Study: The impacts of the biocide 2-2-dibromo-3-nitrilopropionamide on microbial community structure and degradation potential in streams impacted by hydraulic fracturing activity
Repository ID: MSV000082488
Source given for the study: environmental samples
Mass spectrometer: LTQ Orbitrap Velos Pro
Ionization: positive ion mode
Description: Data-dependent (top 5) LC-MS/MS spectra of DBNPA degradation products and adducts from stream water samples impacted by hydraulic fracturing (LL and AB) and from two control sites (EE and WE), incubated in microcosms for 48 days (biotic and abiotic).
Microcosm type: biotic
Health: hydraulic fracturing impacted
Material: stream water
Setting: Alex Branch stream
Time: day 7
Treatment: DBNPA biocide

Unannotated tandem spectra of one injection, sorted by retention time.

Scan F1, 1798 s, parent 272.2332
81.868 21; 100.076 21; 114.091 26; 114.128 45; 120.024 67; 123.117 29; 136.006 31; 141.147 24;
228.123 66; 241.155 235; 245.926 30; 255.133 94; 255.170 1000; 255.911 27; 256.066 20; 256.118 30;
256.154 69; 256.174 474

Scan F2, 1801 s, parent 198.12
56.008 22; 60.069 22; 90.966 27; 93.894 23; 99.080 33; 111.092 218; 116.107 56; 116.882 27;
120.023 35; 126.042 23; 136.006 29; 136.923 21; 144.001 22; 153.911 36; 154.134 477; 169.930 1000;
170.914 156; 171.922 41; 177.935 73; 179.951 37; 180.150 488; 180.935 92; 183.783 29; 185.902 39;
187.941 63; 193.795 20; 193.930 256; 195.946 356

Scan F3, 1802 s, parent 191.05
97.896 23; 98.977 56; 100.992 42; 116.987 243; 117.906 25; 119.003 142; 119.950 29; 120.023 50;
129.959 582; 130.966 30; 136.005 42; 143.133 25; 144.982 563; 145.990 1000; 146.998 63; 148.942 23;
152.975 26; 153.174 22; 162.957 61; 162.993 67; 163.182 24; 164.000 31; 175.049 129; 175.964 105;
180.828 23

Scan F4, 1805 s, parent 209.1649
82.065 27; 83.085 40; 84.081 24; 96.081 40; 98.096 16; 100.112 717; 110.060 78; 122.060 17;
127.087 462; 139.087 756; 192.138 72; 209.165 1000

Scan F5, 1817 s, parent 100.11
53.906 51; 60.945 60; 62.942 52; 67.017 59; 67.019 60; 72.068 1000; 83.085 115; 88.912 82

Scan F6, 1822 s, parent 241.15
96.081 24; 100.112 29; 113.107 39; 114.091 134; 120.024 35; 127.123 21; 128.071 34; 143.118 78;
197.165 23; 199.144 32; 205.134 92; 213.160 30; 222.959 95; 222.993 135; 223.144 1000; 223.180 105;
223.977 81; 224.128 346

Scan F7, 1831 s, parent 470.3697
209.165 112; 210.149 68; 226.191 35; 227.175 40; 244.202 117; 336.228 102; 337.212 107; 343.307 177;
354.239 61; 417.323 18; 435.333 217; 451.328 17; 452.360 200; 453.344 572; 470.370 1000

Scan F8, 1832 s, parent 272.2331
71.968 20; 100.075 29; 109.942 23; 120.024 39; 129.856 23; 136.006 56; 152.953 22; 170.928 23;
190.064 27; 228.123 37; 229.097 51; 239.137 27; 241.155 194; 245.926 38; 255.134 102; 255.170 1000;
255.910 38; 256.118 38; 256.154 105; 256.174 499

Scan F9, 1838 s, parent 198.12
70.880 21; 81.070 30; 98.097 24; 111.092 331; 114.063 21; 116.107 69; 120.024 69; 122.097 28;
134.935 23; 136.005 47; 137.107 35; 150.140 24; 152.903 22; 154.134 604; 159.980 22; 168.155 24;
169.930 1000; 170.914 144; 177.008 23; 177.935 81; 178.021 22; 178.085 21; 180.104 22; 180.150 538;
180.935 69; 181.096 39; 187.941 25; 193.930 186; 195.946 377

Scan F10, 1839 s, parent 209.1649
82.065 29; 83.085 40; 84.081 21; 96.081 35; 98.096 21; 100.112 653; 110.060 79; 122.060 15;
127.087 419; 139.087 650; 192.138 61; 209.165 1000

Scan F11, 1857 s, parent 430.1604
120.024 50; 208.953 57; 210.950 29; 226.283 21; 292.142 23; 318.922 177; 319.925 49; 320.919 286;
341.016 30; 342.019 68; 343.309 47; 344.306 21; 360.026 26; 368.077 96; 370.025 23; 384.766 22;
385.103 1000; 385.207 223; 413.076 114

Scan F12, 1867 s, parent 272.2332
75.920 28; 76.979 30; 79.104 27; 80.952 32; 81.891 26; 84.937 28; 90.965 24; 107.857 26;
120.024 65; 136.006 43; 146.127 26; 167.813 29; 176.798 29; 201.054 30; 201.210 36; 201.973 30;
213.796 26; 228.123 42; 228.877 27; 229.096 69; 237.146 25; 241.155 139; 246.080 28; 254.930 37;
255.134 96; 255.170 1000; 256.117 58; 256.154 105; 256.174 473

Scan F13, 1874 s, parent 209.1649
82.065 23; 83.085 44; 84.081 21; 96.081 33; 98.096 14; 100.112 670; 110.060 73; 122.060 17;
127.087 437; 139.087 691; 192.138 69; 209.165 1000

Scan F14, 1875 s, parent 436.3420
120.024 21; 209.165 260; 210.149 178; 210.168 95; 211.152 73; 226.191 590; 227.195 227; 228.159 37;
229.163 23; 309.255 23; 326.281 25; 335.245 36; 336.228 979; 337.232 1000; 417.323 252; 418.326 380;
436.337 85

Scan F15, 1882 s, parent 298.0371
76.940 7; 106.973 7; 119.974 8; 120.024 19; 131.943 7; 136.006 16; 159.068 12; 160.072 7;
174.872 7; 175.087 58; 175.857 6; 176.095 20; 181.177 7; 196.157 45; 214.168 33; 216.113 34;
217.116 9; 218.967 6; 223.144 43; 224.126 8; 224.152 44; 226.144 8; 234.978 8; 239.984 9;
241.155 32; 242.163 65; 253.129 11; 253.164 37; 257.012 19; 279.206 18; 280.026 6; 280.039 11;
280.163 11; 280.887 12; 281.187 12; 298.037 1000

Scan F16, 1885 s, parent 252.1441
104.107 1000; 132.102 379; 136.062 65; 252.144 149

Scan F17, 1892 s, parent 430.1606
120.023 33; 208.953 36; 318.922 119; 319.926 23; 320.919 184; 341.020 26; 342.017 111; 343.306 52;
360.028 22; 368.076 92; 385.103 1000; 385.207 183; 395.066 22; 411.333 36; 413.077 205

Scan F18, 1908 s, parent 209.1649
82.065 22; 83.085 30; 84.081 16; 96.081 32; 98.096 14; 100.112 527; 110.060 65; 122.060 13;
127.087 365; 139.087 588; 192.138 63; 209.165 1000

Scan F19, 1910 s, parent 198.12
60.988 24; 67.047 30; 96.944 27; 111.092 407; 116.107 63; 116.865 31; 117.141 28; 120.024 56;
120.983 32; 123.143 28; 126.164 29; 133.830 26; 137.107 41; 153.102 115; 153.912 61; 154.134 586;
157.048 28; 159.156 29; 169.930 1000; 170.914 170; 171.922 59; 177.935 84; 180.150 749; 180.935 114;
181.097 42; 181.917 80; 185.901 69; 186.950 27; 187.941 47; 190.831 30; 193.930 242; 195.946 413

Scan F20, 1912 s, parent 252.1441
61.090 21; 99.920 20; 104.107 1000; 105.110 723; 120.024 77; 132.102 252; 133.105 357; 136.006 29;
138.034 20; 154.112 21; 161.920 21; 184.127 22; 222.896 22

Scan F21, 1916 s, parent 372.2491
227.175 47; 244.202 32; 245.186 55; 327.201 63; 336.228 66; 337.212 479; 338.215 29; 354.239 1000;
355.223 731

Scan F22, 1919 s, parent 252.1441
104.107 1000; 132.102 377; 136.062 73; 252.144 160

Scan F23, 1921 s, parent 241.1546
96.081 30; 100.112 26; 113.107 29; 114.091 137; 120.023 26; 128.071 44; 143.118 73; 194.962 21;
199.144 32; 205.134 110; 213.160 31; 222.959 55; 222.993 113; 223.144 1000; 223.180 131; 223.977 60;
224.128 294; 241.155 52

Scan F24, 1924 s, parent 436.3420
120.024 21; 182.154 26; 209.165 215; 210.149 176; 210.168 94; 211.152 73; 226.191 539; 227.195 229;
228.160 33; 309.253 32; 326.280 33; 335.245 42; 336.228 1000; 337.232 766; 417.322 274; 418.326 353;
436.336 92

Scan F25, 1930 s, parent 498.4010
209.165 27; 210.149 42; 227.176 8; 228.159 6; 237.196 23; 238.180 10; 244.202 29; 254.223 26;
255.207 32; 336.228 33; 337.212 38; 353.327 10; 354.239 32; 354.312 21; 364.259 20; 371.338 125;
453.344 21; 463.365 89; 480.310 6; 480.356 16; 480.391 92; 480.984 6; 481.103 10; 481.375 201;
498.401 1000

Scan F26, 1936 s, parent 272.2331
70.019 21; 78.878 23; 82.888 23; 98.971 20; 100.076 33; 114.128 45; 117.088 26; 120.023 59;
122.024 21; 125.922 23; 136.006 40; 208.790 22; 228.123 37; 229.095 31; 241.126 65; 241.155 158;
245.926 29; 252.036 25; 255.133 76; 255.170 1000; 255.911 23; 256.118 29; 256.154 322; 256.174 425;
267.931 24

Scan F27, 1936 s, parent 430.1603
208.953 26; 318.922 99; 319.926 35; 320.919 160; 341.019 20; 342.018 66; 343.307 35; 367.093 20;
368.076 112; 385.103 1000; 385.207 180; 411.297 22; 411.333 50; 412.239 20; 413.076 146

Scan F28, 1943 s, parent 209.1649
82.065 26; 83.085 33; 84.081 19; 96.081 35; 98.096 17; 100.112 563; 110.060 70; 122.060 16;
127.087 389; 139.087 625; 192.138 54; 209.165 1000

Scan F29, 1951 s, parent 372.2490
210.149 70; 227.175 88; 228.159 41; 244.202 21; 245.186 104; 327.201 24; 336.228 101; 337.212 923;
354.239 1000; 355.223 860; 372.249 380

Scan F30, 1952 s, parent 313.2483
100.112 62; 117.139 12; 168.175 169; 185.201 304; 209.165 274; 210.149 59; 227.176 98; 245.186 365;
295.238 77; 313.248 1000

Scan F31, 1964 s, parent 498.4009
132.135 5; 209.165 25; 210.149 43; 227.176 11; 237.196 11; 238.180 9; 244.202 19; 254.223 24;
255.207 27; 336.228 31; 337.212 45; 353.326 9; 354.239 22; 354.312 20; 364.259 15; 371.338 119;
409.024 6; 453.344 21; 463.365 92; 480.288 8; 480.352 12; 480.391 84; 480.984 15; 481.375 192;
482.378 13; 498.402 1000

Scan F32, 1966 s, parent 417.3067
118.922 26; 120.023 79; 137.159 33; 138.149 32; 145.981 26; 192.139 79; 209.165 363; 210.148 72;
226.191 36; 303.044 30; 303.061 26; 309.253 175; 317.233 55; 318.217 46; 318.896 221; 322.838 34;
335.244 708; 336.906 180; 350.885 32; 366.159 93; 371.227 176; 372.073 73; 372.231 1000; 391.893 37;
398.861 45; 399.066 49; 399.312 38

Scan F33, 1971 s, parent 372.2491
120.024 45; 228.178 22; 245.186 22; 246.190 24; 337.232 39; 338.216 360; 355.242 1000; 356.226 887

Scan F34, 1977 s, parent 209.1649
82.065 33; 83.086 39; 84.081 23; 96.081 44; 100.112 763; 110.060 85; 122.060 23; 127.087 546;
139.087 901; 192.138 80; 209.165 1000

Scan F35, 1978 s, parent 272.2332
67.992 20; 120.024 70; 128.107 22; 185.914 20; 188.859 21; 197.950 22; 213.167 24; 223.179 26;
227.171 21; 228.123 31; 229.096 54; 236.063 23; 236.237 24; 241.126 24; 241.155 161; 255.133 71;
255.170 1000; 255.911 25; 256.154 458; 256.174 372; 257.944 25

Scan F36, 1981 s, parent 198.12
70.934 27; 93.988 21; 99.013 25; 106.981 25; 111.092 310; 116.107 49; 117.087 22; 120.023 64;
136.005 57; 137.108 31; 137.925 24; 153.102 29; 154.134 541; 154.860 27; 158.007 25; 168.947 34;
169.930 1000; 170.914 191; 177.935 98; 180.150 601; 180.934 83; 181.918 49; 184.806 28; 187.941 51;
188.910 24; 193.900 24; 193.930 220; 195.788 26; 195.946 401

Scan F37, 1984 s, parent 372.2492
227.175 55; 244.202 27; 245.186 62; 327.201 44; 336.228 73; 337.212 579; 354.239 1000; 355.223 780

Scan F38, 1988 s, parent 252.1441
104.107 1000; 132.102 375; 136.062 76; 252.144 139

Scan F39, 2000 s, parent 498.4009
130.948 9; 138.088 9; 175.999 10; 179.156 9; 209.164 25; 210.149 49; 227.174 18; 235.226 10;
237.195 24; 238.181 10; 244.202 29; 255.206 21; 276.767 9; 300.286 10; 328.232 9; 336.227 31;
337.212 62; 338.892 9; 350.986 12; 354.239 32; 354.312 23; 361.146 9; 364.259 13; 371.338 141;
382.334 11; 395.878 9; 409.021 11; 418.076 14; 453.343 54; 463.364 100; 480.356 21; 480.390 107;
480.984 23; 481.107 13; 481.374 180; 498.401 1000

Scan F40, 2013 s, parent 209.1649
82.065 35; 83.085 46; 84.081 25; 96.081 51; 98.096 23; 100.112 804; 110.060 93; 122.060 19;
127.087 529; 139.087 830; 192.138 82; 209.165 1000
